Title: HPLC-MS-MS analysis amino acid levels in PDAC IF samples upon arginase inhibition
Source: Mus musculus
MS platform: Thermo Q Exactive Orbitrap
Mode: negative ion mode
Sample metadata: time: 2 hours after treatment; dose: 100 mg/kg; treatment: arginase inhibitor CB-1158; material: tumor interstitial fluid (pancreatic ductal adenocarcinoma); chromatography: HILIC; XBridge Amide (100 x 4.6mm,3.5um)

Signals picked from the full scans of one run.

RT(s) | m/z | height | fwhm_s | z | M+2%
481 | 115.053 | 8.1e4 | 7 | - | -
481 | 94.991 | 7.7e4 | 23 | - | -
481 | 285.083 | 6.8e4 | 17 | - | -
481 | 171.103 | 6.8e4 | 90 | - | -
481 | 159.103 | 6.0e4 | 68 | - | -
481 | 145.087 | 5.4e4 | 11 | - | -
481 | 126.056 | 5.3e4 | 32 | - | -
481 | 236.021 | 5.2e4 | 16 | - | -
481 | 218.047 | 4.6e4 | 6 | - | -
482 | 226.012 | 6.7e5 | 10 | 1 | 32
482 | 254.015 | 5.2e5 | 10 | - | -
482 | 89.056 | 3.7e5 | 7 | - | -
482 | 119.067 | 3.3e5 | 13 | - | -
482 | 309.047 | 3.2e5 | 9 | - | -
482 | 89.048 | 3.1e5 | 17 | - | -
482 | 263.041 | 2.4e5 | 10 | - | -
482 | 383.047 | 2.2e5 | 9 | - | -
482 | 367.053 | 2.1e5 | 9 | - | -
482 | 211.002 | 2.0e5 | 9 | - | -
482 | 114.936 | 1.1e5 | 21 | - | -
482 | 138.093 | 9.1e4 | 40 | - | -
482 | 202.073 | 7.9e4 | 25 | - | -
482 | 141.011 | 6.9e4 | 6 | - | -
482 | 244.067 | 6.5e4 | 10 | - | -
482 | 363.075 | 6.3e4 | 6 | - | -
482 | 183.963 | 6.2e4 | 7 | - | -
482 | 140.035 | 6.2e4 | 15 | - | -
482 | 365.037 | 6.2e4 | 9 | - | -
482 | 199.937 | 6.0e4 | 11 | - | -
482 | 122.074 | 5.2e4 | 7 | - | -
483 | 115.004 | 6.8e5 | 11 | - | -
483 | 112.988 | 4.5e5 | 10 | - | -
483 | 236.005 | 1.7e5 | 9 | - | -
483 | 241.093 | 1.3e5 | 13 | - | -
483 | 126.030 | 6.5e4 | 19 | - | -
485 | 233.030 | 7.6e5 | 11 | 1 | -
485 | 174.017 | 5.0e5 | 11 | - | -
485 | 294.120 | 4.3e5 | 7 | - | -
485 | 190.036 | 3.4e5 | 13 | - | -
485 | 300.133 | 2.9e5 | 7 | - | -
485 | 369.122 | 1.4e5 | 11 | - | -
485 | 364.092 | 1.3e5 | 10 | - | -
485 | 196.062 | 9.2e4 | 6 | - | -
485 | 219.015 | 8.6e4 | 11 | - | -
485 | 105.046 | 7.0e4 | 13 | - | -
485 | 149.034 | 6.8e4 | 16 | - | -
485 | 134.987 | 6.3e4 | 9 | - | -
485 | 189.077 | 6.0e4 | 27 | - | -
485 | 200.020 | 4.8e4 | 14 | - | -
485 | 61.020 | 4.6e4 | 10 | - | -
486 | 159.030 | 6.7e5 | 10 | - | -
486 | 215.024 | 3.4e5 | 16 | - | -
486 | 284.268 | 2.4e5 | 119 | - | -
486 | 321.047 | 2.3e5 | 13 | - | -
486 | 353.073 | 2.0e5 | 6 | - | -
486 | 353.097 | 1.5e5 | 9 | - | -
486 | 215.117 | 1.5e5 | 13 | - | -
486 | 290.088 | 1.4e5 | 6 | - | -
486 | 116.929 | 1.2e5 | 34 | - | -
486 | 129.013 | 9.1e4 | 13 | - | -
486 | 311.099 | 7.5e4 | 6 | - | -
486 | 243.055 | 7.5e4 | 17 | - | -
486 | 189.004 | 7.3e4 | 9 | - | -
486 | 302.149 | 6.7e4 | 9 | - | -
486 | 144.030 | 6.0e4 | 22 | - | -
486 | 313.010 | 5.9e4 | 16 | - | -
486 | 155.046 | 5.2e4 | 33 | - | -
486 | 127.051 | 5.0e4 | 14 | - | -
486 | 95.025 | 5.0e4 | 7 | - | -
486 | 214.701 | 4.5e4 | 12 | - | -
488 | 275.054 | 5.5e5 | 14 | - | -
488 | 95.014 | 2.8e5 | 13 | - | -
488 | 321.081 | 2.6e5 | 14 | 1 | -
488 | 281.249 | 2.6e5 | 119 | 1 | -
488 | 264.058 | 2.0e5 | 10 | - | -
488 | 159.066 | 1.9e5 | 24 | - | -
488 | 217.019 | 1.4e5 | 14 | - | -
488 | 292.036 | 9.1e4 | 10 | - | -
488 | 187.061 | 6.5e4 | 32 | - | -
488 | 261.060 | 6.1e4 | 12 | - | -
488 | 216.942 | 5.0e4 | 10 | - | -
488 | 253.057 | 4.7e4 | 9 | - | -
488 | 323.039 | 4.4e4 | 12 | - | -
489 | 209.031 | 5.5e5 | 16 | - | -
489 | 83.014 | 2.9e5 | 17 | - | -
489 | 408.145 | 2.9e5 | 10 | - | -
489 | 224.023 | 2.6e5 | 9 | - | -
489 | 169.008 | 1.8e5 | 10 | - | -
489 | 277.051 | 1.8e5 | 16 | - | -
489 | 112.041 | 1.3e5 | 118 | - | -
489 | 98.007 | 1.2e5 | 10 | - | -
489 | 222.111 | 9.9e4 | 10 | - | -
489 | 296.135 | 9.2e4 | 13 | - | -
489 | 338.058 | 7.0e4 | 10 | - | -
489 | 266.055 | 6.8e4 | 12 | - | -
489 | 282.120 | 6.8e4 | 10 | - | -
489 | 215.364 | 6.2e4 | 13 | - | -
489 | 81.035 | 6.2e4 | 7 | - | -
489 | 138.988 | 4.8e4 | 30 | - | -
489 | 217.115 | 4.7e4 | 12 | - | -
489 | 120.017 | 4.1e4 | 16 | - | -
489 | 130.059 | 3.6e4 | 17 | - | -
489 | 94.030 | 3.6e4 | 32 | - | -
491 | 125.024 | 5.6e5 | 13 | - | -
491 | 347.085 | 5.3e5 | 9 | 1 | -
491 | 359.120 | 4.6e5 | 12 | 1 | -
491 | 335.050 | 3.6e5 | 10 | - | -
491 | 88.994 | 3.6e5 | 26 | - | -
491 | 168.019 | 3.1e5 | 10 | - | -
491 | 371.084 | 3.0e5 | 13 | - | -
491 | 214.947 | 1.6e5 | 16 | - | -
491 | 107.035 | 1.5e5 | 13 | - | -
491 | 283.103 | 1.2e5 | 12 | - | -
491 | 214.997 | 1.2e5 | 14 | - | -
491 | 277.033 | 1.1e5 | 12 | - | -
491 | 97.029 | 1.0e5 | 12 | - | -
491 | 89.044 | 9.8e4 | 10 | - | -
491 | 255.072 | 9.0e4 | 13 | - | -
491 | 179.308 | 7.5e4 | 9 | - | -
491 | 326.059 | 6.4e4 | 9 | - | -
491 | 419.058 | 5.4e4 | 19 | - | -
491 | 216.912 | 5.2e4 | 10 | - | -
492 | 309.083 | 7.1e5 | 9 | 1 | -
492 | 102.056 | 5.2e5 | 16 | - | -
492 | 182.032 | 3.9e5 | 9 | - | -
492 | 222.062 | 3.3e5 | 13 | - | -
492 | 217.038 | 3.1e5 | 13 | 1 | 68
492 | 89.036 | 1.5e5 | 10 | - | -
492 | 300.076 | 1.4e5 | 10 | - | -
492 | 271.092 | 9.6e4 | 6 | - | -
492 | 217.041 | 8.8e4 | 10 | - | -
492 | 264.998 | 8.4e4 | 6 | - | -
492 | 267.072 | 6.6e4 | 16 | - | -
492 | 157.124 | 5.4e4 | 14 | - | -
492 | 157.062 | 4.8e4 | 17 | - | -
492 | 127.999 | 4.8e4 | 16 | - | -
494 | 337.055 | 5.2e5 | 14 | - | -
494 | 366.110 | 4.1e5 | 12 | - | -
494 | 238.093 | 2.9e5 | 16 | - | -
494 | 207.051 | 2.6e5 | 24 | - | -
494 | 120.013 | 2.3e5 | 14 | - | -
494 | 124.020 | 2.0e5 | 14 | - | -
494 | 99.045 | 1.8e5 | 12 | - | -
494 | 341.109 | 1.5e5 | 7 | - | -
494 | 187.109 | 1.4e5 | 10 | - | -
494 | 205.053 | 1.3e5 | 14 | - | -
494 | 179.144 | 1.1e5 | 16 | - | -
494 | 283.030 | 1.0e5 | 14 | - | -
494 | 254.968 | 7.7e4 | 16 | - | -
494 | 304.083 | 6.3e4 | 10 | - | -
494 | 142.041 | 3.2e4 | 12 | - | -
495 | 221.067 | 3.8e5 | 19 | - | -
495 | 215.151 | 1.5e5 | 17 | - | -
495 | 83.051 | 4.7e4 | 16 | - | -
495 | 148.062 | 4.3e4 | 29 | - | -
495 | 128.040 | 4.1e4 | 10 | - | -
496 | 208.986 | 8.5e5 | 14 | - | -
496 | 108.902 | 7.0e5 | 6 | - | -
496 | 92.928 | 6.6e5 | 6 | - | -
496 | 151.026 | 5.5e5 | 15 | - | -
496 | 132.946 | 4.4e5 | 20 | - | -
496 | 110.899 | 4.2e5 | 7 | - | -
496 | 94.925 | 3.7e5 | 6 | - | -
496 | 218.067 | 3.3e5 | 6 | - | -
496 | 146.046 | 3.2e5 | 6 | - | -
496 | 208.935 | 3.1e5 | 7 | - | -
496 | 172.958 | 3.1e5 | 15 | - | -
496 | 89.034 | 2.4e5 | 10 | - | -
496 | 125.001 | 2.1e5 | 7 | - | -
496 | 152.986 | 1.6e5 | 7 | - | -
496 | 206.010 | 1.5e5 | 6 | - | -
496 | 189.041 | 1.3e5 | 6 | - | -
496 | 134.944 | 1.3e5 | 25 | - | -
496 | 215.068 | 1.0e5 | 14 | - | -
496 | 137.036 | 1.0e5 | 22 | - | -
496 | 130.957 | 9.8e4 | 34 | - | -
496 | 192.959 | 9.6e4 | 6 | - | -
496 | 197.022 | 9.1e4 | 13 | - | -
496 | 223.997 | 8.2e4 | 17 | - | -
496 | 215.053 | 7.7e4 | 9 | - | -
496 | 200.057 | 6.9e4 | 9 | - | -
496 | 159.078 | 5.9e4 | 17 | - | -
496 | 196.995 | 3.7e4 | 10 | - | -
498 | 103.004 | 7.4e5 | 6 | - | -
498 | 295.067 | 2.9e5 | 10 | - | -
498 | 118.970 | 1.8e5 | 26 | - | -
498 | 105.046 | 8.8e4 | 17 | - | -
498 | 173.046 | 7.0e4 | 17 | - | -
498 | 178.076 | 6.2e4 | 7 | - | -
498 | 286.060 | 5.9e4 | 9 | - | -
498 | 157.087 | 5.7e4 | 47 | - | -
498 | 203.056 | 5.7e4 | 9 | - | -
498 | 146.054 | 5.0e4 | 17 | - | -
498 | 140.955 | 3.9e4 | 10 | - | -
498 | 140.972 | 3.7e4 | 10 | - | -
499 | 197.007 | 1.1e5 | 9 | - | -
499 | 141.023 | 1.0e5 | 10 | - | -
499 | 94.981 | 9.2e4 | 55 | - | -
499 | 116.935 | 4.6e4 | 12 | - | -
499 | 138.020 | 3.7e4 | 10 | - | -
